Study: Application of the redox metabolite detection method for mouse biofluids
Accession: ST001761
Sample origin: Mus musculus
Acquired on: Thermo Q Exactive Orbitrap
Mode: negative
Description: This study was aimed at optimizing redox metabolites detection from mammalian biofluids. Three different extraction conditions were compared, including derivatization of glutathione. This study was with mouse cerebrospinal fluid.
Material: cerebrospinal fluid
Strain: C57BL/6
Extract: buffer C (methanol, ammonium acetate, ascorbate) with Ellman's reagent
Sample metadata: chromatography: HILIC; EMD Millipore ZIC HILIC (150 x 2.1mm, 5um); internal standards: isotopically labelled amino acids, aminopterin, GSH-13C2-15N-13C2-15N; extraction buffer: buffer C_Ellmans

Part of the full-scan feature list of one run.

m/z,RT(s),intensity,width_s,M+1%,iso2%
396.002,270,1.9e7,7,-,-
394.922,270,7.9e6,7,16,-
395.044,270,7.7e6,4,15,-
395.058,270,4.4e6,6,-,-
395.943,270,3.4e6,4,-,-
258.998,270,4.3e8,3,-,-
307.002,270,2.2e8,2,12,6
110.997,270,4.2e7,6,-,-
231.002,270,3.6e7,4,-,-
395.012,270,3.4e7,6,14,4
232.002,270,2.5e7,3,-,-
261.001,270,2.4e7,6,-,-
138.027,270,1.6e7,6,-,-
242.995,270,1.5e7,4,8,-
395.020,270,1.4e7,6,12,10
228.025,270,9.3e6,4,-,-
233.993,270,7.8e6,3,-,-
352.990,270,5.8e6,3,-,-
244.986,270,5.6e6,2,-,-
305.987,270,4.2e6,4,-,-
202.002,270,4.1e6,6,-,-
261.009,271,7.9e6,4,-,-
227.019,271,3.0e6,6,-,-
257.990,272,2.6e9,3,-,-
138.990,272,3.3e8,6,6,1
229.994,272,2.7e8,4,-,-
152.994,272,1.7e8,6,5,-
169.997,272,9.3e7,6,-,-
394.953,272,3.7e7,4,17,-
261.989,272,1.9e7,4,-,-
232.981,272,1.6e7,4,-,-
395.033,272,1.0e7,4,-,-
154.002,273,1.0e8,6,-,-
231.987,275,6.9e6,4,-,-
242.986,275,4.1e6,4,-,-
303.978,276,3.1e6,6,-,-
197.991,276,3.1e7,12,-,-
394.972,277,3.1e8,3,17,-
257.988,277,4.3e8,19,13,9
229.991,277,4.3e7,10,12,9
350.982,277,1.1e7,3,14,-
273.983,277,8.4e6,18,15,13
307.996,277,4.8e6,13,-,-
397.973,277,4.1e6,13,-,-
258.001,282,5.4e6,3,-,-
395.001,282,4.1e6,3,-,-
257.976,282,3.6e6,4,-,-
198.019,283,8.4e6,10,12,5
94.983,283,3.3e6,9,-,-
363.003,285,2.1e7,22,-,-
229.021,285,4.2e6,10,-,-
394.996,286,5.3e6,3,-,-
272.010,286,1.4e7,23,14,-
258.004,286,1.2e7,3,14,-
395.005,286,1.0e7,3,-,-
257.999,286,6.3e6,3,-,-
257.973,286,2.8e6,7,-,-
275.021,288,2.1e7,22,13,5
257.999,289,8.2e6,6,-,-
394.996,289,5.2e6,6,-,-
94.983,289,3.0e6,15,-,-
364.007,289,2.9e6,21,-,-
138.990,291,3.8e7,7,-,-
197.993,291,1.5e7,12,-,-
110.994,291,5.7e6,10,-,-
122.995,291,5.2e6,7,-,-
258.002,291,4.9e6,4,6,-
257.976,291,3.0e6,6,-,-
394.950,291,3.0e6,6,-,-
306.993,292,3.8e7,19,-,-
396.970,292,2.7e7,19,-,-
426.950,292,3.5e6,6,14,15
275.987,292,5.0e6,11,-,-
229.022,292,3.8e6,11,-,-
257.982,297,5.6e6,4,-,-
257.976,300,3.0e6,4,-,-
228.024,301,2.6e7,9,-,-
395.021,301,6.7e6,2,7,6
258.013,301,6.3e6,2,12,10
394.938,301,4.2e6,3,-,-
257.971,301,3.9e6,5,-,-
395.039,301,3.2e6,4,-,-
258.022,301,3.0e6,3,-,-
395.005,302,1.0e7,4,17,-
138.996,302,1.9e7,6,7,-
154.008,302,1.5e7,4,-,-
275.996,304,3.1e6,4,-,-
170.002,304,7.1e6,4,7,-
350.996,304,4.5e6,4,-,-
94.986,304,3.3e6,12,-,-
138.993,305,2.4e7,10,5,-
152.997,305,1.5e7,10,-,-
122.997,305,3.7e6,10,-,-
394.966,307,8.4e6,3,-,-
257.993,307,1.3e8,4,-,-
275.025,307,1.7e7,3,-,-
257.986,307,1.7e7,3,-,-
89.029,308,1.3e7,6,3,-
395.003,311,1.6e7,6,-,-
395.011,311,3.9e6,6,27,-
